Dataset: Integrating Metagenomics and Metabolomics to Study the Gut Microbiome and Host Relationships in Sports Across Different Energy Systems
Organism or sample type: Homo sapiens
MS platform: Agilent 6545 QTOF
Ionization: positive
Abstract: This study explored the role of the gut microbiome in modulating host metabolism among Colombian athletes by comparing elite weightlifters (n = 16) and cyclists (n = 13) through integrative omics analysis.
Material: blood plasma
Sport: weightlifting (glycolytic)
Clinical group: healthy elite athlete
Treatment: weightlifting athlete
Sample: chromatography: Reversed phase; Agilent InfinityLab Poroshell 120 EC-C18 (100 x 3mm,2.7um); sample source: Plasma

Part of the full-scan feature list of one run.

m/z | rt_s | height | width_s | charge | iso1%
68.982 | 32 | 3.6e4 | 3 | - | -
67.998 | 32 | 2.9e4 | 4 | - | -
86.993 | 32 | 2.2e4 | 5 | - | -
58.998 | 32 | 1.7e4 | 5 | - | -
959.965 | 33 | 8.7e3 | 4 | - | -
403.008 | 35 | 4.4e4 | 4 | - | -
112.896 | 36 | 1.2e5 | 4 | - | -
114.893 | 36 | 5.9e4 | 4 | - | -
418.982 | 36 | 4.3e4 | 4 | - | -
396.999 | 36 | 4.0e4 | 4 | - | -
434.956 | 36 | 3.9e4 | 4 | - | -
412.973 | 36 | 3.3e4 | 4 | - | -
381.025 | 36 | 2.8e4 | 4 | - | -
492.914 | 36 | 2.5e4 | 4 | - | -
476.940 | 36 | 2.0e4 | 4 | - | -
450.930 | 36 | 1.7e4 | 4 | - | -
375.017 | 37 | 6.6e4 | 4 | - | -
359.044 | 37 | 5.5e4 | 4 | 1 | 12
390.992 | 37 | 3.7e4 | 4 | - | -
369.009 | 37 | 3.3e4 | 3 | 1 | 12
104.107 | 37 | 2.4e4 | 4 | - | -
705.064 | 37 | 1.4e4 | 3 | - | -
792.990 | 37 | 1.2e4 | 3 | - | -
315.081 | 38 | 1.2e6 | 5 | 1 | 16
331.053 | 38 | 1.8e5 | 4 | - | -
337.062 | 38 | 1.6e5 | 4 | 1 | 10
353.036 | 38 | 1.5e5 | 4 | 1 | 11
162.112 | 38 | 1.2e5 | 4 | 1 | 8
118.086 | 38 | 1.1e5 | 4 | 1 | 5
629.152 | 38 | 7.8e4 | 3 | 1 | 27
645.125 | 38 | 5.2e4 | 3 | 1 | 21
182.042 | 38 | 3.2e4 | 3 | 1 | 8
257.074 | 38 | 2.8e4 | 3 | 1 | 8
333.053 | 38 | 1.5e4 | 3 | - | -
102.091 | 38 | 1.5e4 | 4 | - | -
103.039 | 38 | 1.5e4 | 4 | - | -
661.098 | 38 | 1.1e4 | 3 | - | -
204.123 | 39 | 3.9e4 | 4 | - | -
229.155 | 39 | 1.3e4 | 5 | 1 | 14
144.102 | 39 | 1.2e4 | 4 | - | -
160.062 | 40 | 1.4e6 | 12 | 1 | 12
132.066 | 40 | 9.6e5 | 10 | 1 | 7
293.099 | 40 | 8.5e5 | 10 | 1 | 13
114.055 | 40 | 4.2e5 | 10 | 1 | 6
247.093 | 40 | 1.5e5 | 10 | 1 | 11
86.060 | 40 | 8.5e4 | 9 | 1 | 5
102.055 | 40 | 5.2e4 | 10 | 1 | 7
74.060 | 40 | 2.5e4 | 10 | 1 | 4
101.047 | 40 | 2.4e4 | 9 | - | -
56.050 | 40 | 1.8e4 | 12 | 1 | 8
952.173 | 40 | 1.5e4 | 6 | 1 | 40
136.075 | 40 | 1.3e4 | 4 | - | -
294.134 | 40 | 9.9e3 | 9 | - | -
134.045 | 40 | 9.9e3 | 9 | - | -
123.044 | 40 | 9.8e3 | 3 | - | -
915.228 | 40 | 9.1e3 | 5 | 1 | 43
116.070 | 40 | 9.1e3 | 9 | - | -
104.071 | 40 | 9.0e3 | 8 | - | -
88.039 | 40 | 8.8e3 | 9 | - | -
188.079 | 40 | 8.6e3 | 9 | - | -
623.136 | 41 | 1.3e4 | 7 | 1 | 25
901.237 | 41 | 1.2e4 | 7 | 1 | 42
968.145 | 41 | 1.1e4 | 6 | 1 | 46
676.054 | 41 | 8.6e3 | 8 | 1 | 32
930.191 | 42 | 7.3e4 | 8 | 1 | 40
638.100 | 42 | 3.0e4 | 10 | - | -
317.056 | 44 | 1.1e4 | 23 | - | -
639.104 | 45 | 1.2e4 | 12 | 1 | 22
169.036 | 48 | 7.8e4 | 3 | - | -
204.124 | 48 | 4.9e4 | 4 | 1 | 13
346.010 | 48 | 2.3e4 | 6 | - | -
302.020 | 48 | 1.9e4 | 27 | 1 | 20
126.030 | 48 | 1.7e4 | 3 | - | -
141.041 | 48 | 1.5e4 | 3 | - | -
114.997 | 48 | 8.8e3 | 4 | - | -
136.076 | 50 | 1.7e5 | 4 | 1 | 10
123.044 | 50 | 1.2e5 | 4 | 1 | 8
119.049 | 50 | 8.3e4 | 4 | 1 | 9
147.044 | 50 | 2.5e4 | 4 | 1 | 10
77.039 | 50 | 2.4e4 | 4 | - | -
165.055 | 50 | 2.4e4 | 4 | 1 | 6
95.049 | 50 | 1.9e4 | 4 | - | -
121.065 | 50 | 1.2e4 | 4 | - | -
118.065 | 50 | 1.1e4 | 4 | - | -
107.049 | 50 | 1.1e4 | 4 | - | -
103.054 | 50 | 1.0e4 | 3 | 1 | 13
182.081 | 50 | 9.1e3 | 4 | - | -
136.039 | 54 | 1.0e4 | 5 | - | -
153.066 | 55 | 2.3e4 | 4 | 1 | 7
347.016 | 57 | 1.0e4 | 23 | - | -
229.155 | 58 | 2.9e4 | 7 | 1 | 12
218.139 | 60 | 1.5e4 | 7 | 1 | 15
152.071 | 64 | 1.6e4 | 8 | 1 | 15
100.076 | 81 | 4.7e4 | 6 | 1 | 5
120.081 | 83 | 7.2e5 | 6 | 1 | 11
103.055 | 83 | 2.9e5 | 6 | 1 | 10
77.039 | 83 | 7.5e4 | 6 | 1 | 8
107.049 | 83 | 2.6e4 | 6 | 1 | 10
166.086 | 83 | 1.7e4 | 6 | 1 | 11
95.049 | 83 | 1.5e4 | 6 | 1 | 7
119.073 | 83 | 1.2e4 | 6 | - | -
118.065 | 83 | 1.0e4 | 7 | - | -
131.050 | 83 | 9.6e3 | 5 | - | -
102.047 | 83 | 8.9e3 | 6 | - | -
105.045 | 84 | 9.9e3 | 7 | 1 | 16
181.072 | 101 | 1.4e4 | 7 | 1 | 8
152.071 | 113 | 1.2e4 | 7 | 1 | 18
78.997 | 113 | 1.1e4 | 379 | - | -
110.060 | 114 | 3.1e4 | 7 | 1 | 8
126.091 | 119 | 1.8e4 | 6 | 1 | 12
923.013 | 128 | 2.1e4 | 556 | - | -
124.050 | 141 | 2.0e4 | 5 | - | -
181.072 | 141 | 2.0e4 | 5 | 1 | 11
188.071 | 148 | 5.2e5 | 5 | 1 | 13
146.060 | 148 | 2.9e5 | 5 | 1 | 9
118.065 | 148 | 2.1e5 | 5 | 1 | 10
144.081 | 148 | 1.9e5 | 5 | 1 | 11
132.081 | 148 | 9.2e4 | 5 | 1 | 10
143.073 | 148 | 7.7e4 | 5 | - | -
205.097 | 148 | 6.9e4 | 5 | 1 | 12
159.092 | 148 | 6.7e4 | 5 | 1 | 12
170.060 | 148 | 6.2e4 | 5 | 1 | 16
117.057 | 148 | 5.2e4 | 5 | - | -
115.054 | 148 | 4.7e4 | 5 | 1 | 11
142.065 | 148 | 4.4e4 | 5 | - | -
130.065 | 148 | 4.2e4 | 5 | 1 | 17
118.086 | 148 | 2.8e4 | 6 | 1 | 9
160.076 | 148 | 1.4e4 | 5 | 1 | 14
117.070 | 149 | 2.2e4 | 5 | - | -
72.937 | 173 | 2.4e4 | 516 | - | -
188.071 | 177 | 1.2e4 | 4 | - | -
922.010 | 182 | 9.8e4 | 594 | - | -
90.948 | 184 | 8.7e3 | 202 | - | -
195.088 | 190 | 5.6e4 | 4 | 1 | 7
138.066 | 190 | 3.7e4 | 4 | - | -
246.171 | 193 | 2.4e4 | 4 | 1 | 14
77.039 | 193 | 1.0e4 | 5 | - | -
585.375 | 194 | 1.1e4 | 9 | 1 | 38
105.034 | 194 | 1.0e4 | 4 | 1 | 11
130.050 | 200 | 2.2e4 | 4 | 1 | 9
287.101 | 200 | 9.3e3 | 4 | 1 | 13
99.948 | 225 | 1.2e4 | 446 | - | -
319.166 | 245 | 1.3e4 | 4 | 1 | 15
453.344 | 270 | 9.5e3 | 5 | 1 | 26
304.212 | 275 | 1.2e4 | 4 | - | -
130.065 | 316 | 1.1e4 | 4 | - | -
98.984 | 322 | 2.9e4 | 12 | - | -
286.202 | 327 | 1.8e4 | 4 | 1 | 10
585.271 | 332 | 1.0e5 | 4 | 1 | 34
286.202 | 335 | 8.9e3 | 4 | 1 | 22
310.202 | 377 | 9.6e3 | 5 | 1 | 25
363.217 | 378 | 4.6e4 | 4 | 1 | 22
288.218 | 380 | 4.1e4 | 4 | 1 | 17
332.244 | 381 | 1.1e4 | 4 | 1 | 15
481.316 | 403 | 1.1e4 | 3 | 1 | 25
271.206 | 419 | 1.8e4 | 4 | 1 | 24
465.321 | 422 | 1.4e4 | 5 | 1 | 31
479.301 | 433 | 1.1e4 | 4 | 1 | 29
314.233 | 435 | 4.4e4 | 4 | 1 | 17
314.233 | 450 | 2.1e4 | 4 | 1 | 20
463.305 | 451 | 9.7e3 | 4 | 1 | 37
181.086 | 452 | 1.4e4 | 4 | - | -
585.272 | 456 | 2.6e5 | 4 | 1 | 35
316.249 | 473 | 1.0e5 | 4 | 1 | 16
465.322 | 478 | 2.5e4 | 4 | 1 | 33
158.154 | 481 | 3.9e4 | 5 | 1 | 11
102.091 | 481 | 1.1e4 | 5 | 1 | 9
512.335 | 494 | 9.9e3 | 8 | - | -
155.085 | 500 | 9.6e3 | 4 | 1 | 14
142.078 | 500 | 9.4e3 | 5 | - | -
185.096 | 501 | 2.2e5 | 4 | 1 | 14
170.073 | 501 | 2.7e4 | 4 | 1 | 14
231.102 | 501 | 1.8e4 | 4 | 1 | 18
158.073 | 501 | 1.7e4 | 4 | 1 | 14
526.181 | 501 | 1.2e4 | 4 | 1 | 31
115.054 | 501 | 1.2e4 | 4 | 1 | 13
153.070 | 501 | 1.2e4 | 4 | - | -
715.250 | 501 | 1.2e4 | 4 | 1 | 48
326.047 | 501 | 1.2e4 | 4 | 1 | 18
154.077 | 501 | 1.1e4 | 4 | - | -
537.097 | 501 | 1.1e4 | 4 | - | -
184.088 | 501 | 1.1e4 | 4 | - | -
766.184 | 501 | 8.7e3 | 4 | 1 | 62
343.296 | 512 | 1.9e4 | 4 | 1 | 22
240.233 | 513 | 3.4e4 | 5 | 1 | 17
301.286 | 514 | 1.5e4 | 4 | 1 | 24
583.256 | 515 | 9.8e3 | 5 | 1 | 30
985.947 | 515 | 8.7e3 | 7 | 3 | 111
1093.307 | 516 | 9.6e3 | 8 | 1 | 10
986.059 | 516 | 9.2e3 | 8 | 3 | 105
1093.181 | 516 | 9.1e3 | 9 | - | -
289.294 | 517 | 1.5e4 | 4 | - | -
979.724 | 518 | 4.3e4 | 8 | 1 | 5
980.058 | 518 | 3.7e4 | 8 | 1 | 3
979.501 | 518 | 2.0e4 | 9 | 3 | 217
979.613 | 519 | 3.3e4 | 9 | 3 | 121
1086.556 | 519 | 2.3e4 | 9 | - | -
980.391 | 519 | 1.2e4 | 9 | - | -
881.953 | 519 | 1.0e4 | 7 | - | -
979.390 | 519 | 9.2e3 | 8 | 2 | 73
